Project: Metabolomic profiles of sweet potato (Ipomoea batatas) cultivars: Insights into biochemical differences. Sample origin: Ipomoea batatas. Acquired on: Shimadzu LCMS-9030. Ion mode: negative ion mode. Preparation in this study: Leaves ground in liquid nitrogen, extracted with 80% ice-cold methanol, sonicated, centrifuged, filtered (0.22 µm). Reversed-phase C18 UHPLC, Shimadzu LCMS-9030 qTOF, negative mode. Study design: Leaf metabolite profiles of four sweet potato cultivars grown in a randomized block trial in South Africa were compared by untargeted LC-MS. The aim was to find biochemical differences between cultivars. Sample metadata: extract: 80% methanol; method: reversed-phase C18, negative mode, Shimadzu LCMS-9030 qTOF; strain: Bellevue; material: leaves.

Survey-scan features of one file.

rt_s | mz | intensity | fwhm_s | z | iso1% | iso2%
222 | 625.6624 | 1.4e3 | 2 | - | - | -
222 | 625.4784 | 1.4e3 | 4 | - | - | -
222 | 877.2253 | 1.1e3 | 3 | - | - | -
223 | 626.0575 | 2.3e3 | 2 | - | - | -
223 | 626.7583 | 1.7e3 | 4 | - | - | -
223 | 625.8956 | 1.7e3 | 2 | - | - | -
223 | 625.6931 | 1.5e3 | 3 | - | - | -
223 | 421.1660 | 1.5e3 | 4 | - | - | -
223 | 626.8123 | 1.2e3 | 3 | 2 | 122 | -
223 | 626.5814 | 1.1e3 | 2 | - | - | -
223 | 737.1374 | 9.3e2 | 5 | - | - | -
223 | 625.9973 | 2.9e3 | 2 | 1 | 39 | -
223 | 641.1523 | 2.5e3 | 5 | 1 | 45 | -
223 | 723.1162 | 2.4e3 | 5 | 1 | 30 | -
223 | 627.2745 | 1.6e3 | 4 | - | - | -
223 | 626.7870 | 1.3e3 | 2 | - | - | -
223 | 626.7246 | 1.3e3 | 4 | - | - | -
223 | 962.2322 | 1.2e3 | 4 | - | - | -
223 | 626.6945 | 1.1e3 | 4 | - | - | -
223 | 626.6652 | 1.1e3 | 4 | 3 | 103 | -
223 | 625.5432 | 9.9e2 | 1 | - | - | -
223 | 707.1251 | 9.6e2 | 4 | - | - | -
223 | 625.4383 | 9.4e2 | 2 | - | - | -
223 | 526.1232 | 2.1e3 | 4 | - | - | -
223 | 625.9310 | 1.8e3 | 4 | - | - | -
223 | 626.6326 | 1.4e3 | 3 | 3 | 175 | -
223 | 626.5479 | 1.0e3 | 2 | - | - | -
223 | 627.0748 | 9.2e2 | 3 | - | - | -
223 | 663.1180 | 2.8e3 | 4 | 1 | 38 | -
223 | 626.8455 | 2.3e3 | 2 | - | - | -
223 | 625.7623 | 1.7e3 | 2 | - | - | -
223 | 626.3684 | 1.1e3 | 2 | - | - | -
224 | 625.9500 | 2.2e3 | 1 | 2 | 56 | -
224 | 548.1355 | 2.2e3 | 5 | - | - | -
224 | 626.0217 | 1.8e3 | 2 | - | - | -
224 | 469.0818 | 1.5e3 | 3 | - | - | -
224 | 626.4246 | 1.4e3 | 2 | - | - | -
224 | 531.2238 | 1.0e3 | 5 | - | - | -
224 | 431.1928 | 3.8e3 | 4 | 1 | 32 | -
224 | 359.0780 | 2.0e3 | 4 | 1 | 26 | -
224 | 626.9020 | 1.4e3 | 3 | 2 | 68 | -
224 | 715.1373 | 1.0e3 | 4 | - | - | -
224 | 281.1394 | 9.7e2 | 4 | - | - | -
224 | 931.2444 | 9.1e2 | 2 | - | - | -
224 | 961.2266 | 2.2e3 | 4 | - | - | -
224 | 625.4101 | 1.6e3 | 2 | - | - | -
224 | 491.1204 | 1.6e3 | 4 | 1 | 34 | -
224 | 471.1517 | 2.9e3 | 7 | 1 | 29 | -
224 | 547.6303 | 2.8e3 | 5 | - | - | -
224 | 596.0811 | 2.5e3 | 5 | - | - | -
224 | 949.2600 | 1.6e3 | 6 | - | - | -
224 | 626.9300 | 1.5e3 | 5 | - | - | -
224 | 535.1253 | 1.2e3 | 2 | - | - | -
224 | 526.6248 | 1.1e3 | 5 | 2 | 93 | -
224 | 613.1572 | 3.4e3 | 4 | 1 | 36 | -
224 | 542.1368 | 3.0e3 | 3 | 2 | 62 | -
224 | 662.1229 | 1.9e3 | 5 | - | - | -
224 | 429.1406 | 1.6e3 | 3 | - | - | -
224 | 625.8379 | 1.5e3 | 2 | - | - | -
224 | 626.0882 | 1.4e3 | 4 | - | - | -
224 | 441.1416 | 1.3e3 | 2 | - | - | -
224 | 485.1314 | 1.3e3 | 3 | - | - | -
224 | 477.1044 | 9.0e2 | 2 | - | - | -
225 | 433.1142 | 3.8e3 | 3 | - | - | -
225 | 564.1380 | 3.3e3 | 3 | 2 | 52 | -
225 | 625.0534 | 2.1e3 | 1 | - | - | -
225 | 626.0054 | 1.7e3 | 1 | 2 | 54 | -
225 | 587.1054 | 1.3e3 | 5 | - | - | -
225 | 425.1130 | 1.0e3 | 3 | - | - | -
225 | 978.2093 | 9.2e2 | 5 | - | - | -
225 | 679.1862 | 2.4e3 | 3 | - | - | -
225 | 437.2038 | 1.7e3 | 3 | - | - | -
225 | 439.1250 | 1.4e3 | 3 | - | - | -
225 | 543.1304 | 1.3e3 | 2 | - | - | -
225 | 755.2053 | 9.3e2 | 2 | - | - | -
225 | 383.1387 | 3.8e3 | 3 | 1 | 24 | -
225 | 979.2710 | 3.3e3 | 2 | 1 | 69 | -
225 | 626.2784 | 3.0e3 | 1 | - | - | -
225 | 939.2437 | 2.5e3 | 3 | 1 | 54 | -
225 | 597.0811 | 1.4e3 | 4 | - | - | -
225 | 899.1722 | 1.2e3 | 3 | - | - | -
225 | 473.1096 | 1.1e3 | 4 | - | - | -
225 | 549.1361 | 1.1e3 | 2 | - | - | -
225 | 625.2923 | 2.7e3 | 2 | - | - | -
225 | 573.0572 | 2.4e3 | 4 | 1 | 32 | -
225 | 819.2177 | 2.3e3 | 2 | - | - | -
225 | 787.1762 | 1.9e3 | 2 | 1 | 50 | -
225 | 514.1106 | 1.7e3 | 21 | 2 | 58 | -
225 | 563.2370 | 1.3e3 | 5 | 1 | 45 | -
225 | 773.1851 | 1.1e3 | 1 | - | - | -
225 | 539.1303 | 9.3e2 | 2 | - | - | -
225 | 427.1827 | 3.3e3 | 3 | 1 | 26 | -
225 | 678.1781 | 2.6e3 | 4 | - | - | -
225 | 883.2323 | 2.0e3 | 6 | 1 | 77 | -
225 | 570.1490 | 1.6e3 | 3 | 2 | 55 | -
225 | 498.1207 | 1.5e3 | 2 | - | - | -
225 | 555.1431 | 1.5e3 | 2 | - | - | -
225 | 554.1361 | 1.3e3 | 2 | - | - | -
226 | 763.2114 | 2.8e3 | 2 | 1 | 40 | -
226 | 941.2448 | 1.3e3 | 3 | - | - | -
226 | 853.2220 | 1.2e3 | 3 | - | - | -
226 | 955.2559 | 9.8e2 | 2 | - | - | -
226 | 461.1674 | 2.6e3 | 3 | 1 | 28 | -
227 | 515.5152 | 3.0e3 | 10 | - | - | -
227 | 517.2352 | 2.8e3 | 15 | - | - | -
227 | 257.0564 | 2.2e3 | 6 | - | - | -
227 | 517.7846 | 1.2e3 | 7 | - | - | -
227 | 517.0188 | 1.9e3 | 11 | - | - | -
227 | 517.6733 | 1.8e3 | 11 | - | - | -
227 | 516.9034 | 1.5e3 | 11 | - | - | -
227 | 515.5696 | 3.8e3 | 10 | - | - | -
227 | 516.2107 | 2.2e3 | 3 | - | - | -
227 | 516.5873 | 3.2e3 | 11 | 2 | 70 | -
227 | 517.6446 | 2.3e3 | 10 | 1 | 44 | -
227 | 517.7025 | 1.9e3 | 11 | - | - | -
228 | 515.9394 | 3.6e3 | 5 | 2 | 44 | -
228 | 516.7742 | 3.0e3 | 11 | - | - | -
228 | 516.8056 | 3.0e3 | 12 | 1 | 35 | -
228 | 516.5562 | 2.7e3 | 11 | - | - | -
228 | 514.9159 | 1.0e3 | 2 | - | - | -
228 | 515.3567 | 3.9e3 | 5 | - | - | -
228 | 515.9660 | 3.8e3 | 10 | - | - | -
228 | 516.0468 | 3.4e3 | 10 | - | - | -
228 | 515.9952 | 3.0e3 | 5 | - | - | -
228 | 516.5031 | 2.7e3 | 11 | - | - | -
228 | 519.1288 | 2.4e3 | 12 | - | - | -
228 | 516.9558 | 1.5e3 | 2 | - | - | -
228 | 517.6222 | 1.4e3 | 9 | - | - | -
228 | 518.2141 | 1.3e3 | 11 | 3 | 89 | -
228 | 517.4823 | 1.1e3 | 10 | - | - | -
228 | 517.8580 | 9.2e2 | 4 | - | - | -
228 | 515.7835 | 3.3e3 | 9 | - | - | -
228 | 516.6919 | 2.8e3 | 12 | - | - | -
228 | 516.8741 | 1.8e3 | 9 | 3 | 106 | -
228 | 518.6052 | 1.5e3 | 1 | - | - | -
228 | 517.7594 | 1.5e3 | 11 | - | - | -
228 | 516.3958 | 2.7e3 | 10 | - | - | -
228 | 517.0548 | 2.0e3 | 11 | - | - | -
228 | 512.6703 | 1.0e3 | 4 | - | - | -
229 | 515.5349 | 3.9e3 | 5 | - | - | -
229 | 516.3138 | 3.2e3 | 12 | - | - | -
229 | 335.0775 | 1.9e3 | 6 | - | - | -
229 | 517.3419 | 1.2e3 | 5 | - | - | -
229 | 516.0782 | 2.5e3 | 10 | - | - | -
229 | 517.5146 | 1.5e3 | 10 | - | - | -
229 | 518.2468 | 1.1e3 | 11 | - | - | -
229 | 518.5746 | 9.5e2 | 11 | - | - | -
229 | 516.7176 | 3.5e3 | 11 | - | - | -
229 | 985.2921 | 1.3e3 | 2 | - | - | -
229 | 515.8350 | 3.5e3 | 10 | - | - | -
229 | 516.3433 | 2.4e3 | 10 | 2 | 98 | -
229 | 515.4865 | 3.5e3 | 11 | - | - | -
230 | 516.9299 | 1.5e3 | 2 | - | - | -
230 | 468.1634 | 1.4e3 | 5 | - | - | -
230 | 518.6163 | 1.3e3 | 3 | - | - | -
230 | 984.2919 | 2.7e3 | 4 | - | - | -
230 | 900.1277 | 1.1e3 | 4 | - | - | -
230 | 701.1394 | 9.0e2 | 5 | - | - | -
231 | 451.0892 | 2.8e3 | 5 | - | - | -
231 | 805.1978 | 1.5e3 | 3 | - | - | -
231 | 804.1884 | 1.1e3 | 4 | - | - | -
231 | 614.0972 | 2.3e3 | 12 | - | - | -
231 | 517.5948 | 2.0e3 | 11 | - | - | -
231 | 847.2514 | 1.5e3 | 5 | 1 | 49 | -
231 | 179.0348 | 1.4e3 | 9 | - | - | -
231 | 529.0999 | 1.0e3 | 19 | - | - | -
231 | 519.2419 | 2.0e3 | 3 | - | - | -
231 | 301.0353 | 1.6e3 | 6 | - | - | -
231 | 565.2509 | 1.2e3 | 4 | - | - | -
231 | 899.1259 | 3.3e3 | 5 | - | - | -
231 | 516.7442 | 3.2e3 | 11 | - | - | -
231 | 516.5291 | 2.3e3 | 11 | - | - | -
231 | 985.2950 | 1.6e3 | 3 | - | - | -
231 | 516.9864 | 1.4e3 | 12 | - | - | -
231 | 535.1104 | 9.6e2 | 3 | - | - | -
231 | 353.1816 | 9.5e2 | 4 | - | - | -
231 | 571.1411 | 9.4e2 | 6 | - | - | -
232 | 515.8612 | 3.8e3 | 11 | 2 | 77 | -
232 | 599.1450 | 3.4e3 | 4 | 1 | 31 | -
232 | 477.1050 | 3.3e3 | 5 | - | - | -
232 | 515.3700 | 1.4e3 | 3 | - | - | -
232 | 518.6752 | 9.4e2 | 12 | - | - | -
232 | 822.2357 | 2.3e3 | 7 | 1 | 59 | -
232 | 135.0448 | 1.8e3 | 9 | - | - | -
232 | 969.2743 | 9.6e2 | 3 | - | - | -
232 | 516.6148 | 3.0e3 | 8 | - | - | -
232 | 469.1665 | 1.1e3 | 4 | - | - | -
233 | 517.2969 | 1.6e3 | 10 | 1 | 38 | -
233 | 981.2265 | 1.4e3 | 4 | - | - | -
233 | 517.3943 | 1.2e3 | 1 | 3 | 144 | -
233 | 478.1076 | 9.6e2 | 4 | - | - | -
233 | 517.5573 | 1.5e3 | 10 | - | - | -
233 | 993.2335 | 1.5e3 | 6 | - | - | -
233 | 927.1864 | 1.3e3 | 4 | 1 | 43 | -
233 | 679.1593 | 9.1e2 | 2 | - | - | -
233 | 515.8851 | 3.5e3 | 11 | - | - | -
233 | 516.6640 | 3.7e3 | 11 | - | - | -
233 | 513.1630 | 1.9e3 | 7 | - | - | -
233 | 516.0269 | 1.5e3 | 2 | - | - | -
233 | 439.1831 | 1.1e3 | 6 | - | - | -
233 | 516.4734 | 2.8e3 | 11 | - | - | -
233 | 507.1071 | 2.0e3 | 7 | - | - | -
233 | 465.0952 | 1.7e3 | 8 | - | - | -
233 | 173.0454 | 1.4e3 | 5 | - | - | -
234 | 515.3569 | 3.8e3 | 1 | - | - | -
234 | 597.1023 | 2.3e3 | 13 | - | - | -
234 | 435.2236 | 1.1e3 | 16 | - | - | -
234 | 551.0964 | 1.7e3 | 6 | - | - | -
234 | 518.6173 | 1.1e3 | 2 | 1 | 54 | -
234 | 967.2936 | 9.9e2 | 11 | - | - | -
234 | 550.0933 | 2.6e3 | 6 | - | - | -
234 | 694.1522 | 1.5e3 | 10 | - | - | -
234 | 627.1738 | 1.2e3 | 10 | - | - | -
235 | 516.6168 | 2.6e3 | 3 | - | - | -
235 | 805.1685 | 2.4e3 | 4 | - | - | -
235 | 516.2107 | 2.0e3 | 5 | - | - | -
235 | 354.0100 | 1.1e3 | 2 | - | - | -
235 | 519.1919 | 2.4e3 | 5 | 1 | 35 | -
235 | 517.2675 | 2.2e3 | 12 | - | - | -
235 | 821.2347 | 3.6e3 | 9 | - | - | -
235 | 885.2486 | 1.9e3 | 6 | 1 | 51 | -
235 | 627.1097 | 1.2e3 | 13 | - | - | -
235 | 924.2219 | 3.3e3 | 4 | - | - | -
235 | 859.2371 | 9.1e2 | 3 | - | - | -
235 | 879.2052 | 1.6e3 | 3 | 1 | 46 | -
235 | 611.1462 | 1.4e3 | 1 | - | - | -
235 | 463.2176 | 1.3e3 | 3 | - | - | -
235 | 511.0901 | 1.2e3 | 17 | - | - | -
236 | 509.0880 | 2.9e3 | 6 | - | - | -
236 | 357.1562 | 1.5e3 | 6 | - | - | -
236 | 922.3800 | 1.3e3 | 1 | - | - | -
236 | 955.1860 | 1.2e3 | 4 | - | - | -
236 | 635.1442 | 1.1e3 | 4 | - | - | -
236 | 473.2054 | 1.0e3 | 4 | - | - | -
236 | 474.1132 | 3.6e3 | 10 | - | - | -
236 | 304.9799 | 2.2e3 | 5 | - | - | -
236 | 787.1759 | 2.1e3 | 5 | - | - | -
236 | 393.1774 | 1.1e3 | 9 | - | - | -
236 | 881.1268 | 1.0e3 | 4 | 1 | 63 | -
236 | 515.7330 | 3.2e3 | 1 | - | - | -
236 | 372.1392 | 2.5e3 | 4 | - | - | -
236 | 525.1081 | 2.3e3 | 8 | - | - | -
236 | 963.2422 | 1.9e3 | 4 | 1 | 54 | -
236 | 863.1707 | 1.7e3 | 6 | 1 | 65 | -
236 | 515.0511 | 1.5e3 | 1 | - | - | -
236 | 925.2198 | 1.4e3 | 4 | - | - | -
236 | 515.6646 | 1.3e3 | 1 | - | - | -
236 | 935.2303 | 1.0e3 | 4 | - | - | -
236 | 533.1296 | 9.2e2 | 3 | - | - | -
236 | 739.2470 | 2.6e3 | 4 | 1 | 38 | -
236 | 869.1862 | 2.4e3 | 2 | - | - | -
236 | 457.1722 | 1.4e3 | 4 | - | - | -
236 | 627.1443 | 1.1e3 | 1 | - | - | -
237 | 515.4547 | 1.8e3 | 1 | - | - | -
237 | 364.9975 | 1.3e3 | 5 | - | - | -
237 | 965.2650 | 1.2e3 | 6 | - | - | -
237 | 907.2288 | 1.1e3 | 4 | - | - | -
237 | 510.0920 | 1.1e3 | 6 | - | - | -
237 | 305.1069 | 2.4e3 | 4 | - | - | -
237 | 329.1241 | 2.1e3 | 4 | - | - | -
237 | 611.1533 | 1.3e3 | 2 | - | - | -
237 | 373.1454 | 9.3e2 | 8 | - | - | -
237 | 871.2295 | 1.6e3 | 7 | - | - | -
237 | 465.1447 | 1.5e3 | 6 | - | - | -
237 | 563.1785 | 1.4e3 | 6 | - | - | -
237 | 449.2028 | 9.6e2 | 11 | - | - | -
237 | 788.1795 | 9.3e2 | 6 | - | - | -
237 | 475.2194 | 2.7e3 | 7 | - | - | -
237 | 451.1031 | 1.7e3 | 4 | 1 | 32 | -
237 | 487.1258 | 1.6e3 | 8 | - | - | -
237 | 649.1589 | 9.8e2 | 4 | - | - | -
237 | 221.0665 | 9.8e2 | 4 | - | - | -
237 | 583.1105 | 2.5e3 | 4 | - | - | -
237 | 509.2241 | 1.5e3 | 5 | - | - | -
237 | 839.2031 | 1.4e3 | 7 | - | - | -
237 | 369.1185 | 1.1e3 | 2 | - | - | -
237 | 507.1519 | 1.0e3 | 5 | - | - | -
238 | 133.0290 | 2.7e3 | 4 | - | - | -
238 | 337.1509 | 1.9e3 | 4 | - | - | -
238 | 547.1463 | 1.6e3 | 14 | - | - | -
238 | 461.2041 | 1.2e3 | 6 | - | - | -
238 | 449.1490 | 1.1e3 | 7 | - | - | -
238 | 542.1322 | 9.1e2 | 5 | - | - | -
238 | 693.1497 | 3.7e3 | 12 | - | - | -
238 | 696.1669 | 3.1e3 | 7 | 1 | 41 | -
238 | 561.1990 | 2.1e3 | 3 | 1 | 40 | -
238 | 259.0253 | 1.7e3 | 5 | - | - | -
238 | 977.2373 | 1.2e3 | 3 | - | - | -
238 | 583.2088 | 1.1e3 | 6 | - | - | -
238 | 506.2697 | 1.3e3 | 6 | - | - | -
238 | 407.1926 | 1.2e3 | 6 | - | - | -
238 | 497.1100 | 1.0e3 | 7 | - | - | -
238 | 727.2169 | 9.5e2 | 4 | - | - | -
238 | 693.2792 | 1.5e3 | 4 | - | - | -
238 | 516.0170 | 1.2e3 | 2 | - | - | -
238 | 134.0364 | 1.2e3 | 3 | - | - | -
238 | 333.1538 | 9.8e2 | 4 | - | - | -
239 | 161.0241 | 2.8e3 | 5 | - | - | -
239 | 451.1646 | 2.3e3 | 9 | - | - | -
239 | 869.2165 | 1.7e3 | 7 | - | - | -
239 | 515.8025 | 1.6e3 | 3 | - | - | -
239 | 221.0858 | 1.3e3 | 5 | - | - | -
239 | 476.2224 | 9.1e2 | 5 | - | - | -
239 | 387.1108 | 1.5e3 | 5 | - | - | -
239 | 405.2052 | 1.5e3 | 2 | - | - | -
239 | 441.1438 | 1.3e3 | 5 | - | - | -
239 | 449.1000 | 1.0e3 | 4 | - | - | -
239 | 491.1191 | 1.5e3 | 6 | - | - | -
239 | 669.1843 | 1.1e3 | 5 | - | - | -
239 | 797.1968 | 9.9e2 | 7 | - | - | -
239 | 771.1859 | 9.4e2 | 4 | - | - | -
239 | 707.1632 | 2.7e3 | 11 | - | - | -
239 | 673.1234 | 2.0e3 | 8 | 1 | 28 | -
239 | 493.1759 | 1.6e3 | 6 | - | - | -
239 | 415.1536 | 1.4e3 | 5 | - | - | -
239 | 924.2253 | 1.1e3 | 2 | - | - | -
239 | 133.0690 | 1.0e3 | 5 | - | - | -
239 | 629.1921 | 9.2e2 | 7 | - | - | -
239 | 335.0346 | 2.4e3 | 5 | 1 | 22 | -
239 | 515.6665 | 1.6e3 | 3 | - | - | -
239 | 547.2402 | 1.5e3 | 1 | - | - | -
239 | 585.2222 | 9.5e2 | 9 | - | - | -
239 | 455.1577 | 9.1e2 | 9 | - | - | -
240 | 509.1682 | 2.2e3 | 6 | - | - | -
240 | 739.1361 | 1.1e3 | 10 | - | - | -
240 | 534.0983 | 1.1e3 | 5 | - | - | -
240 | 300.0279 | 1.0e3 | 5 | - | - | -
240 | 515.4148 | 1.0e3 | 3 | - | - | -
240 | 999.2722 | 9.4e2 | 6 | - | - | -
240 | 515.2816 | 3.9e3 | 9 | - | - | -
240 | 411.1339 | 2.9e3 | 5 | 1 | 19 | -
240 | 508.1925 | 2.1e3 | 4 | - | - | -
240 | 377.1822 | 1.6e3 | 18 | - | - | -
240 | 678.3374 | 1.3e3 | 3 | - | - | -
240 | 775.1296 | 9.4e2 | 5 | - | - | -
240 | 533.0952 | 3.4e3 | 5 | - | - | -
240 | 680.1622 | 2.8e3 | 5 | - | - | -
240 | 671.2007 | 2.3e3 | 5 | 1 | 57 | -
240 | 527.0511 | 2.3e3 | 5 | 1 | 39 | -
240 | 781.2038 | 2.1e3 | 4 | - | - | -
240 | 927.2624 | 1.1e3 | 9 | - | - | -
241 | 513.1050 | 3.1e3 | 16 | - | - | -
241 | 515.7291 | 1.5e3 | 3 | - | - | -
241 | 739.2287 | 1.2e3 | 6 | - | - | -
241 | 475.1193 | 1.2e3 | 14 | - | - | -
241 | 607.2056 | 1.3e3 | 5 | - | - | -
241 | 537.1027 | 3.9e3 | 16 | - | - | -
241 | 597.2204 | 3.3e3 | 6 | - | - | -
241 | 265.0754 | 2.7e3 | 5 | - | - | -
241 | 349.1507 | 2.2e3 | 5 | 1 | 29 | -
241 | 490.1086 | 2.0e3 | 5 | - | - | -
241 | 678.2981 | 2.0e3 | 2 | - | - | -
241 | 516.3273 | 1.3e3 | 5 | - | - | -
241 | 510.1731 | 1.2e3 | 4 | - | - | -
241 | 635.1431 | 1.1e3 | 6 | - | - | -
241 | 551.2125 | 2.6e3 | 6 | 1 | 32 | -
241 | 497.3355 | 2.3e3 | 5 | 1 | 32 | -
241 | 679.2635 | 2.3e3 | 7 | - | - | -
241 | 516.0106 | 1.7e3 | 3 | - | - | -
241 | 484.1558 | 1.7e3 | 5 | - | - | -
241 | 681.1727 | 1.3e3 | 4 | - | - | -
241 | 621.1479 | 1.2e3 | 6 | - | - | -
241 | 397.1511 | 1.1e3 | 9 | - | - | -
241 | 548.2417 | 1.0e3 | 3 | - | - | -
241 | 345.1088 | 9.6e2 | 4 | - | - | -
242 | 659.2591 | 1.7e3 | 6 | 1 | 45 | -
242 | 611.1791 | 1.3e3 | 9 | - | - | -
242 | 825.2233 | 1.2e3 | 6 | - | - | -
242 | 845.2523 | 1.1e3 | 8 | - | - | -
242 | 515.5483 | 1.1e3 | 2 | - | - | -
242 | 259.1187 | 1.0e3 | 4 | - | - | -
242 | 338.0727 | 1.4e3 | 5 | 2 | 44 | -
242 | 441.1777 | 1.4e3 | 8 | - | - | -
242 | 769.1650 | 1.4e3 | 5 | 1 | 59 | -
242 | 329.1165 | 1.3e3 | 5 | - | - | -
242 | 699.1353 | 1.2e3 | 6 | - | - | -
242 | 598.2239 | 1.2e3 | 7 | - | - | -
242 | 708.1659 | 1.2e3 | 8 | - | - | -
242 | 999.2828 | 1.1e3 | 2 | - | - | -
242 | 516.2428 | 2.5e3 | 2 | - | - | -
242 | 505.2100 | 2.1e3 | 5 | - | - | -
242 | 353.0120 | 1.6e3 | 1 | - | - | -
242 | 553.2301 | 1.4e3 | 6 | - | - | -
242 | 515.4551 | 1.3e3 | 1 | - | - | -
242 | 541.1936 | 9.6e2 | 9 | - | - | -
242 | 547.2349 | 3.1e3 | 6 | - | - | -
242 | 538.1059 | 1.3e3 | 17 | - | - | -
242 | 515.6998 | 1.2e3 | 5 | - | - | -
242 | 515.8727 | 1.2e3 | 2 | - | - | -
242 | 610.2217 | 1.0e3 | 6 | - | - | -
242 | 519.1197 | 3.8e3 | 4 | 1 | 25 | -
242 | 508.2923 | 2.6e3 | 5 | 1 | 45 | -
242 | 841.2586 | 2.4e3 | 4 | 1 | 52 | -
242 | 543.2099 | 1.9e3 | 5 | 1 | 34 | -
242 | 435.0963 | 1.6e3 | 5 | - | - | -
242 | 516.6904 | 1.4e3 | 2 | - | - | -
242 | 587.2352 | 1.4e3 | 5 | - | - | -
242 | 333.1392 | 1.0e3 | 5 | - | - | -
242 | 699.2917 | 9.5e2 | 2 | - | - | -
242 | 577.1072 | 9.4e2 | 4 | - | - | -
